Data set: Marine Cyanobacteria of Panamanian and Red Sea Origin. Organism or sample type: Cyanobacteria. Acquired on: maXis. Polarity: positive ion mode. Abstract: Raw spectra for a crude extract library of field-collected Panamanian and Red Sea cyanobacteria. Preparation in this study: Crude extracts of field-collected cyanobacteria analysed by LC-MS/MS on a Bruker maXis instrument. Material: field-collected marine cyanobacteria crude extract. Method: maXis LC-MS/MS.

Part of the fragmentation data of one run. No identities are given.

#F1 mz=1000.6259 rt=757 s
398.203,12
404.207,7
409.171,7
417.210,7
426.191,9
444.209,19
940.620,9
941.636,9
942.630,11
943.654,8
996.659,8
997.692,8
998.794,7
1000.636,100

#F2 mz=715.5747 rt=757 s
137.059,6
249.139,6
323.247,6
356.220,6
391.285,8
435.244,6
436.228,12
475.374,6
503.374,17
711.544,10
712.536,6
713.470,7
713.566,26
715.583,100

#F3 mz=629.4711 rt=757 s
133.100,16
221.044,19
289.173,23
315.192,85
316.196,16
372.224,17
500.225,26
521.309,42
625.470,19
626.373,17
626.469,100
627.466,25
627.587,21
629.470,43

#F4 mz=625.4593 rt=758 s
105.070,4
116.065,5
123.115,5
133.100,7
311.289,9
315.188,11
340.356,8
345.236,5
349.203,4
500.222,7
622.907,4
623.449,4
623.487,4
625.466,100

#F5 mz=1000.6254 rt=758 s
398.197,7
404.209,8
408.181,7
413.240,8
444.203,14
445.197,9
535.278,8
890.531,7
940.603,17
941.648,8
942.638,7
996.715,7
997.670,18
1000.634,100

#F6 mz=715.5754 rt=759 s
117.068,7
161.134,8
322.212,7
335.222,21
336.214,15
371.184,13
392.287,8
503.370,35
517.387,7
545.441,8
711.557,10
712.526,15
713.573,43
715.585,100

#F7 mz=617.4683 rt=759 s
159.117,7
167.072,6
221.125,8
227.202,8
310.238,11
350.305,9
361.233,9
400.245,8
433.499,7
507.314,8
614.490,11
615.441,7
615.478,13
617.477,100

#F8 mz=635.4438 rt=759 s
336.288,5
377.242,4
410.187,4
449.250,5
465.244,5
478.234,4
478.317,4
521.309,8
523.323,17
524.330,5
632.493,6
633.339,4
633.443,40
635.448,100

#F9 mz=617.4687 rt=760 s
135.965,5
173.096,5
197.137,6
279.159,5
321.238,5
361.237,9
361.297,8
433.209,5
453.959,5
601.843,5
614.471,6
615.449,17
615.537,5
617.473,100

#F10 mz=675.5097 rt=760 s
85.122,7
146.119,21
310.097,7
333.204,100
334.205,26
367.707,7
449.211,12
500.392,7
561.342,17
672.291,11
673.176,8
673.464,54
673.532,22
675.516,83

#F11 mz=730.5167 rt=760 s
134.096,27
207.101,40
235.097,59
279.086,100
297.097,43
400.322,46
561.339,67
617.401,50
621.361,47
673.464,92
674.470,34
675.469,29
728.508,27
730.525,93

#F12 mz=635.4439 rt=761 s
108.080,8
308.292,9
336.290,10
337.287,11
338.305,13
353.228,7
397.333,7
409.182,11
521.305,18
522.314,12
523.326,13
524.326,8
633.440,64
635.450,100

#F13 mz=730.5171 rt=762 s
207.101,44
217.087,22
233.080,21
235.095,28
261.075,21
279.086,100
297.096,29
561.338,57
617.398,20
618.403,14
621.361,24
673.464,56
674.468,31
730.524,75

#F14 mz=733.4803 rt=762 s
189.091,4
233.080,5
235.098,5
261.075,9
279.087,23
561.340,10
618.399,4
621.359,5
673.463,13
674.469,7
675.477,4
730.523,7
731.527,7
733.486,100

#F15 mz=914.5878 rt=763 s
326.180,7
332.186,8
354.169,8
360.181,14
400.175,8
418.186,14
521.249,7
565.245,12
579.259,12
607.252,9
639.283,12
854.573,15
855.592,8
914.600,100

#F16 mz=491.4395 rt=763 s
167.085,4
213.113,3
222.141,10
437.246,5
489.302,7
489.425,18
491.443,100

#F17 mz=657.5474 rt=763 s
94.075,5
121.149,6
122.094,13
128.107,20
129.103,5
130.159,5
381.238,7
531.408,15
583.159,6
629.191,9
654.499,6
655.291,5
655.504,7
657.552,100

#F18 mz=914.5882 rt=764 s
332.190,10
360.183,10
372.177,11
378.194,17
418.185,15
552.273,10
565.245,15
579.263,34
608.259,12
639.288,11
854.576,17
855.588,12
856.591,10
914.600,100

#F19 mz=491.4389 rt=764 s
196.134,3
215.133,4
222.148,6
308.828,4
344.321,4
453.332,5
488.315,3
488.456,3
489.302,3
489.428,42
491.444,100

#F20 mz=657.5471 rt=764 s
109.100,7
122.097,4
128.107,4
130.159,5
149.135,5
211.141,4
315.192,7
338.229,4
553.390,4
654.493,4
654.547,3
655.315,4
655.523,7
657.554,100

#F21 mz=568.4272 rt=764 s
151.109,12
157.066,13
172.124,12
173.134,11
175.109,12
265.196,11
290.210,13
312.190,27
336.239,12
474.345,13
565.448,10
566.413,18
566.468,22
568.433,100

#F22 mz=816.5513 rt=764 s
181.091,30
187.073,29
259.094,48
274.144,40
277.107,63
287.092,86
293.175,79
305.105,42
320.147,33
323.112,95
759.506,36
760.489,37
813.568,32
814.549,100

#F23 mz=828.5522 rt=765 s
260.165,9
302.173,9
328.155,9
334.165,23
374.158,18
375.157,8
535.268,15
656.411,7
716.434,9
718.453,9
768.536,19
769.538,8
770.550,18
828.558,100

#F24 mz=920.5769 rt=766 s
321.131,23
552.268,13
565.240,11
566.247,12
579.262,26
580.268,15
606.252,14
607.252,21
639.277,41
640.288,16
885.561,12
916.610,66
917.599,100
918.598,76

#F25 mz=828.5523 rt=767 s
288.160,8
302.176,9
334.163,21
374.158,28
535.272,9
656.414,8
658.422,11
716.440,7
718.452,7
768.535,19
769.546,7
770.548,14
771.558,9
828.560,100

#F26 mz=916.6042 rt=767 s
321.134,7
360.181,9
378.192,13
503.247,7
552.276,7
565.240,13
579.255,18
580.264,10
607.250,19
639.282,17
856.589,22
885.561,10
914.595,47
916.611,100

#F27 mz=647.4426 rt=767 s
165.051,5
190.123,6
193.050,8
211.061,11
245.117,11
286.145,15
304.153,7
322.160,5
423.201,6
475.298,7
518.348,5
535.320,18
587.424,6
647.449,100

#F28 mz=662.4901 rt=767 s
262.249,7
336.183,10
364.320,26
365.325,16
420.306,9
438.243,7
448.293,7
550.369,19
551.377,13
658.557,10
659.514,9
659.568,13
660.484,9
662.497,100

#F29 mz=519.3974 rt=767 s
109.105,4
143.084,6
171.111,7
237.146,8
238.146,6
320.248,6
351.216,4
477.361,6
516.358,4
517.250,5
517.370,18
517.440,7
519.400,100

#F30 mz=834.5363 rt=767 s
249.112,23
277.106,22
295.118,52
296.120,16
334.165,15
579.387,14
770.555,16
771.547,10
772.556,11
773.512,16
830.572,83
831.577,100
832.581,32
834.537,63

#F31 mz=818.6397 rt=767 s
237.113,6
261.117,5
265.112,8
283.116,7
320.156,7
323.115,10
477.319,4
707.522,5
786.623,6
788.637,6
814.565,5
815.555,6
816.557,10
818.646,100

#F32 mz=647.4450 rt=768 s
165.052,3
190.123,3
193.051,3
211.061,5
229.070,2
286.143,6
304.157,4
423.199,5
475.304,3
479.266,3
535.326,24
536.327,9
645.498,3
647.451,100

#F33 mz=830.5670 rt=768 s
277.107,10
288.160,7
295.116,24
316.154,8
328.152,7
334.165,14
374.160,9
658.436,7
768.539,20
769.541,12
770.552,21
771.552,10
828.560,100
830.576,84

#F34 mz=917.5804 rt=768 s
303.118,38
360.181,42
503.245,45
552.271,45
565.247,41
579.256,44
580.263,80
607.259,52
639.283,100
640.284,41
856.591,38
885.556,35
914.602,98
915.609,85

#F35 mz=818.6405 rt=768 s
237.113,5
265.101,5
283.117,10
344.145,5
634.432,5
756.541,4
763.543,4
765.647,4
786.626,8
787.621,4
788.636,6
814.562,4
816.565,9
818.648,100

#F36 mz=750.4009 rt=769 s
122.094,2
205.085,2
693.346,4
695.350,3
709.381,100
709.480,2
710.386,32
711.380,42
712.387,17
713.392,3
746.864,2
747.515,5
748.529,8
750.395,3

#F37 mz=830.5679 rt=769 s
277.107,6
295.118,20
306.171,7
334.164,15
352.173,10
374.159,10
656.417,8
658.435,6
718.449,9
768.543,11
769.540,7
770.558,14
828.561,56
830.577,100

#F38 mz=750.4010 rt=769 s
251.095,3
312.185,2
653.324,4
693.344,5
694.352,5
695.350,2
709.381,100
710.384,42
711.383,54
712.383,20
713.389,5
747.505,5
748.519,4

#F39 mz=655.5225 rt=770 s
84.077,5
151.075,9
187.106,5
219.101,4
297.180,5
315.193,14
357.246,6
477.321,5
505.464,4
514.424,4
521.072,4
645.936,5
652.474,6
655.526,100

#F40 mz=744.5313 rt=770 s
122.096,8
234.147,8
251.091,12
520.288,9
521.291,10
630.395,9
632.407,9
633.418,6
687.480,8
709.383,36
741.533,9
741.584,7
742.522,54
744.538,100

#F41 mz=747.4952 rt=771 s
205.086,3
233.080,3
251.091,17
269.102,3
575.355,3
687.483,4
688.487,3
693.349,3
709.381,100
710.384,36
711.378,27
744.537,17
745.541,11
747.502,34

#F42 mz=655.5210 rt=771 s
149.093,5
167.109,5
209.117,5
228.911,7
298.181,5
311.286,5
315.190,20
477.308,5
589.481,5
597.388,6
652.476,8
652.546,5
653.471,9
655.528,100

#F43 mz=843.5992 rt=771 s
212.130,12
217.104,21
341.159,9
521.262,9
650.467,14
672.462,13
738.575,10
783.587,29
784.586,26
785.582,12
840.586,14
841.631,11
841.676,11
843.608,100

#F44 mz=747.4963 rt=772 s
205.087,10
233.080,7
251.092,53
252.095,6
269.103,7
575.355,9
635.377,9
687.481,10
709.380,90
710.384,35
711.380,22
744.534,8
745.541,6
747.503,100

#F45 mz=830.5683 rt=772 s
277.107,9
288.158,8
295.120,5
316.153,5
334.165,14
352.175,8
658.430,7
659.434,4
710.534,4
718.449,5
770.554,16
771.554,9
828.560,20
830.576,100

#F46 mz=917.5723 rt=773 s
503.242,10
552.276,10
565.244,16
579.261,32
606.244,9
607.257,24
608.258,10
639.284,29
640.281,10
885.556,9
914.591,14
915.609,17
915.687,8
917.580,100

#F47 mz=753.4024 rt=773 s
252.093,3
693.349,7
694.352,4
695.351,5
696.352,3
709.380,100
710.384,67
711.381,90
712.383,41
713.383,11
714.387,3
749.511,12
750.515,6
751.529,3

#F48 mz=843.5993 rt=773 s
118.122,18
122.095,19
128.106,11
217.104,16
567.291,11
568.307,14
671.454,9
731.475,9
783.582,18
784.585,15
785.594,9
839.597,7
841.620,9
843.604,100

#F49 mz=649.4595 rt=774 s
167.071,5
195.064,11
213.076,36
214.080,5
423.199,8
477.321,16
478.322,7
535.325,19
536.326,5
537.338,9
589.442,13
590.445,7
647.451,66
649.465,100

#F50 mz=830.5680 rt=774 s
277.108,10
278.107,5
288.161,7
295.119,7
316.156,4
334.166,11
352.175,4
486.284,6
658.426,6
710.533,4
770.553,15
771.557,6
828.560,13
830.576,100

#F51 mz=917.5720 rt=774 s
552.270,16
565.245,22
579.261,39
580.263,23
581.267,11
606.245,23
607.253,17
608.261,14
639.281,25
640.284,14
885.550,11
914.602,12
915.607,11
917.580,100

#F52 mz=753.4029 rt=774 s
693.352,4
694.351,4
695.349,3
709.381,100
710.385,55
711.382,84
712.384,35
713.386,6
749.512,6
750.514,4

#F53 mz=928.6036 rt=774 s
122.097,7
321.183,8
326.178,13
344.188,10
372.183,9
390.193,18
391.195,6
565.257,7
593.272,11
868.596,18
869.616,15
925.653,7
926.655,13
928.610,100

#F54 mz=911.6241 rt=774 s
378.186,12
415.216,12
477.318,22
478.326,17
565.241,23
572.389,25
579.264,19
580.265,14
607.260,17
639.284,23
908.613,13
909.588,12
909.641,14
911.630,100

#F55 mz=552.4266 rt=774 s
105.070,20
171.121,12
175.150,16
191.140,18
205.160,17
336.242,26
337.245,12
360.283,15
406.327,19
472.374,32
473.371,26
474.367,13
550.632,100
552.434,30

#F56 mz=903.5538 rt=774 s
503.247,12
520.245,13
521.257,11
533.249,15
538.264,19
539.257,13
565.240,21
575.261,13
608.255,16
625.263,18
626.259,17
885.563,18
901.566,17
903.565,100

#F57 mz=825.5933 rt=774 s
242.153,35
288.162,33
332.151,21
334.163,68
352.176,28
477.321,31
486.358,20
533.248,23
658.437,26
770.558,48
822.599,32
822.678,29
823.687,33
825.595,100

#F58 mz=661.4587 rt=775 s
262.249,15
263.127,11
269.102,17
326.165,12
381.222,12
437.215,11
477.320,16
489.324,12
549.338,17
550.337,15
657.554,15
659.488,21
659.528,20
661.463,100

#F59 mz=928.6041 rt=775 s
298.178,5
326.175,13
344.185,11
354.174,5
372.181,9
373.180,8
390.192,16
565.249,5
756.448,5
868.580,17
869.600,10
870.611,5
925.650,8
928.614,100

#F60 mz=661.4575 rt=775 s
116.061,6
251.092,9
269.104,17
308.145,9
381.225,7
392.349,10
447.332,7
478.313,8
489.328,8
549.338,12
657.519,7
658.498,15
659.475,17
661.463,100

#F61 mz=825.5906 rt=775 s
137.092,28
269.103,22
318.227,24
332.150,19
334.166,48
361.204,19
477.315,53
486.362,20
658.430,21
768.542,24
770.552,36
822.631,19
823.675,19
825.595,100

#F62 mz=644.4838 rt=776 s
149.137,15
211.058,18
213.075,17
316.198,16
347.174,18
391.282,17
423.196,30
455.336,18
475.300,21
535.325,100
537.341,18
641.333,28
641.507,18
644.483,60

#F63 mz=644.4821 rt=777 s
147.116,15
149.059,19
207.062,15
211.059,100
363.179,32
423.200,31
441.292,23
474.301,18
475.300,43
495.335,15
535.324,74
587.425,28
641.510,18
644.479,23

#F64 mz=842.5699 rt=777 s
118.123,19
122.095,21
245.119,9
310.146,10
318.169,18
328.153,13
346.166,25
364.169,9
568.294,9
722.530,11
783.558,18
839.606,20
840.619,20
842.575,100

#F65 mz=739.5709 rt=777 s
205.084,32
251.093,49
262.144,25
269.101,100
290.138,35
308.149,67
460.266,27
551.414,26
572.390,77
630.393,40
632.411,25
665.507,27
682.495,33
684.516,81

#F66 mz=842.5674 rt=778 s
272.164,5
300.159,12
301.167,5
318.170,15
319.173,4
328.155,6
346.165,17
364.175,11
670.432,6
730.449,6
782.553,16
783.565,5
839.628,4
842.575,100

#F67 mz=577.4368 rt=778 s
119.083,22
208.144,20
237.152,20
295.188,100
296.193,23
305.172,27
351.171,25
536.414,19
560.529,20
574.413,23
574.430,29
575.379,18
575.423,28
575.478,28

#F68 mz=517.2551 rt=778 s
165.077,3
226.065,3
446.241,3
461.266,3
462.267,2
473.185,3
488.220,12
489.230,6
489.270,3
490.272,2
502.237,4
515.359,7
515.406,5
517.261,100

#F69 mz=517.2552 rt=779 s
449.401,2
461.264,7
462.269,2
474.238,3
488.223,10
489.222,10
489.257,6
490.255,3
491.268,2
497.390,2
502.237,4
503.240,2
515.361,5
517.260,100

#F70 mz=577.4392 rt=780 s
117.069,4
137.141,5
151.076,7
265.084,5
265.180,5
295.189,26
511.879,5
531.430,6
535.402,7
560.486,4
574.411,5
575.375,7
575.419,25
577.445,100

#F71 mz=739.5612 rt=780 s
216.097,20
251.089,35
262.143,25
269.102,29
280.156,19
308.148,100
518.269,20
572.394,51
575.428,36
576.435,23
631.397,19
632.411,37
684.516,63
739.555,75

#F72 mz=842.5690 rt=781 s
272.164,3
282.149,3
300.160,9
318.172,7
328.155,3
346.165,21
347.170,4
364.174,4
670.428,5
671.435,3
730.450,4
782.555,13
783.561,5
842.576,100

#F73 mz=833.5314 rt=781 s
231.100,10
249.110,22
259.097,15
277.108,55
278.106,11
295.117,50
296.124,13
300.155,16
334.160,10
394.168,11
829.578,21
830.575,41
831.591,100
833.539,75

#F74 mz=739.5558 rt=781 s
216.137,24
251.090,32
308.149,43
381.225,23
460.260,26
572.395,44
575.428,83
576.428,24
630.393,22
632.411,45
682.499,32
684.513,33
737.560,22
739.562,100

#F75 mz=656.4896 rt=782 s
179.069,20
197.081,19
207.064,28
225.076,100
377.192,21
432.235,17
437.216,17
467.337,34
489.314,19
544.354,19
546.375,29
549.338,65
601.445,23
656.487,66

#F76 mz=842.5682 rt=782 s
282.148,4
300.159,7
301.160,3
318.170,6
328.152,4
346.165,20
347.168,3
364.175,4
670.429,5
722.531,3
730.446,2
782.553,10
783.560,6
842.575,100

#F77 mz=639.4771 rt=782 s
105.073,13
151.074,16
179.069,33
197.079,26
207.064,39
225.075,100
226.078,18
243.086,19
264.125,17
282.144,11
355.209,42
356.213,19
467.333,29
636.495,11

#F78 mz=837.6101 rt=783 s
295.116,18
300.159,37
318.169,34
328.152,20
346.163,100
347.166,20
364.175,22
610.405,18
670.423,25
730.444,22
782.556,60
783.569,15
834.553,16
835.579,25

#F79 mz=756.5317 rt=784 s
122.096,5
246.149,5
274.145,5
292.157,5
302.136,8
320.149,22
321.150,5
584.391,10
644.413,9
696.518,8
697.530,6
711.385,10
712.383,14
756.538,100

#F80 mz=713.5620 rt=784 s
135.118,4
169.103,5
264.092,5
392.677,11
473.361,5
501.354,29
502.357,9
503.369,16
545.577,5
710.535,7
710.573,8
711.427,6
711.559,4
713.567,100

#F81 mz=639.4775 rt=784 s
137.061,14
161.060,42
179.068,29
189.053,17
197.084,15
207.065,30
225.075,100
226.080,19
243.086,47
337.207,15
355.212,60
356.214,16
467.337,26
468.357,16

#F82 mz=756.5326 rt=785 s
256.133,5
274.145,6
292.155,5
302.140,9
320.150,36
321.151,10
472.267,6
584.392,11
585.396,7
644.416,11
696.520,11
697.520,8
712.381,5
756.539,100

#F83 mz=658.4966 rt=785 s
161.060,15
179.070,18
207.065,36
225.076,100
377.195,20
437.214,10
467.337,9
489.320,41
546.378,18
547.379,12
549.341,20
601.443,50
602.450,10
658.503,69

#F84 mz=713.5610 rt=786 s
375.258,5
448.914,4
473.363,10
474.372,5
475.371,5
476.377,5
501.357,74
502.365,14
503.372,31
504.376,12
685.573,5
710.676,4
711.568,6
713.569,100

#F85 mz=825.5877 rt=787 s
276.119,13
317.227,20
345.220,81
346.221,18
388.246,58
389.247,33
417.297,19
477.317,22
571.381,100
572.387,33
575.427,16
601.447,14
823.534,23
825.600,95

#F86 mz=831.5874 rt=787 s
100.074,14
267.084,10
311.297,11
550.265,18
571.379,19
572.386,30
573.398,10
719.469,10
720.487,11
827.614,23
828.482,9
828.630,36
829.594,32
831.595,100

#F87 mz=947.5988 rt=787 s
146.120,21
331.114,13
337.138,18
349.127,10
377.125,29
625.224,18
627.221,10
887.589,10
888.573,11
943.644,23
944.649,48
944.734,17
945.645,34
947.608,100

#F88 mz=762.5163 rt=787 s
169.048,15
173.097,13
219.101,14
220.107,14
237.115,15
265.105,40
320.146,17
698.525,19
701.502,14
758.431,20
758.547,100
759.555,41
760.569,21
762.527,82

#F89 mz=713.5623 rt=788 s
349.200,7
473.359,6
476.376,5
501.357,50
502.356,10
503.373,23
504.375,12
505.364,7
505.395,6
709.534,6
710.536,5
711.403,6
711.474,6
713.570,100

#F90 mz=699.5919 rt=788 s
105.069,11
134.097,46
135.100,9
137.131,5
372.327,15
400.321,61
401.325,33
402.329,5
461.379,8
474.191,5
643.567,7
695.569,6
697.527,53
699.595,100

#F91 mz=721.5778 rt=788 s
111.081,3
156.140,3
375.260,3
404.134,3
437.274,3
446.249,3
601.434,3
717.582,5
718.510,3
718.593,5
719.508,6
719.532,7
719.596,9
721.586,100
